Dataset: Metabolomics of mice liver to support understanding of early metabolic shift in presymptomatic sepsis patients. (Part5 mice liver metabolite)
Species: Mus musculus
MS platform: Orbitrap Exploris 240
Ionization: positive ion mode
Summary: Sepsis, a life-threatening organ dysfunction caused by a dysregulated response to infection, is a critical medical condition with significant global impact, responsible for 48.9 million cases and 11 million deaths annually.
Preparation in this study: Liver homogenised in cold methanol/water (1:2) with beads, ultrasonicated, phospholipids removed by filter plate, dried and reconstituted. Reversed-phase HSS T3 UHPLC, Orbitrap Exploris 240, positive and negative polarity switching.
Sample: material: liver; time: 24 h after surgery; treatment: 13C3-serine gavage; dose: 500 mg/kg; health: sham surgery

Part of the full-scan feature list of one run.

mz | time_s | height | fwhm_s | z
380.209 | 287 | 1.1e6 | 3 | 2
300.084 | 287 | 7.9e5 | 3 | -
479.757 | 287 | 5.8e5 | 3 | 2
377.197 | 287 | 4.7e5 | 3 | -
286.187 | 287 | 3.5e5 | 3 | -
296.203 | 287 | 3.2e5 | 3 | 3
265.182 | 287 | 3.1e5 | 3 | -
303.145 | 287 | 1.6e6 | 3 | 1
202.107 | 287 | 3.0e5 | 3 | -
427.230 | 287 | 2.1e5 | 3 | -
159.065 | 287 | 1.9e5 | 3 | -
166.072 | 287 | 1.8e5 | 3 | -
162.076 | 287 | 1.6e5 | 3 | -
339.059 | 288 | 8.5e5 | 3 | -
488.265 | 288 | 6.3e5 | 2 | 2
278.676 | 288 | 4.1e5 | 3 | -
276.155 | 288 | 2.4e5 | 3 | -
112.051 | 288 | 1.8e5 | 3 | -
72.044 | 289 | 8.8e5 | 3 | -
114.055 | 289 | 7.0e5 | 3 | -
290.135 | 289 | 4.8e5 | 3 | -
314.665 | 289 | 4.0e5 | 3 | 2
407.207 | 289 | 3.7e5 | 3 | -
126.066 | 289 | 2.5e5 | 3 | -
331.234 | 289 | 2.3e5 | 2 | -
261.661 | 290 | 1.1e6 | 4 | 2
337.714 | 290 | 3.3e5 | 3 | 2
236.128 | 290 | 3.1e5 | 12 | 1
272.810 | 290 | 2.2e5 | 3 | 3
343.719 | 290 | 1.8e5 | 2 | 2
279.137 | 290 | 1.8e5 | 3 | -
302.182 | 290 | 1.8e5 | 3 | -
264.101 | 290 | 8.8e5 | 3 | -
74.096 | 290 | 3.2e5 | 17 | -
445.277 | 290 | 1.8e5 | 3 | -
156.138 | 290 | 1.8e5 | 3 | -
215.103 | 291 | 7.9e5 | 4 | -
238.093 | 291 | 5.0e5 | 2 | -
311.124 | 291 | 4.7e5 | 2 | -
69.045 | 291 | 4.6e5 | 17 | -
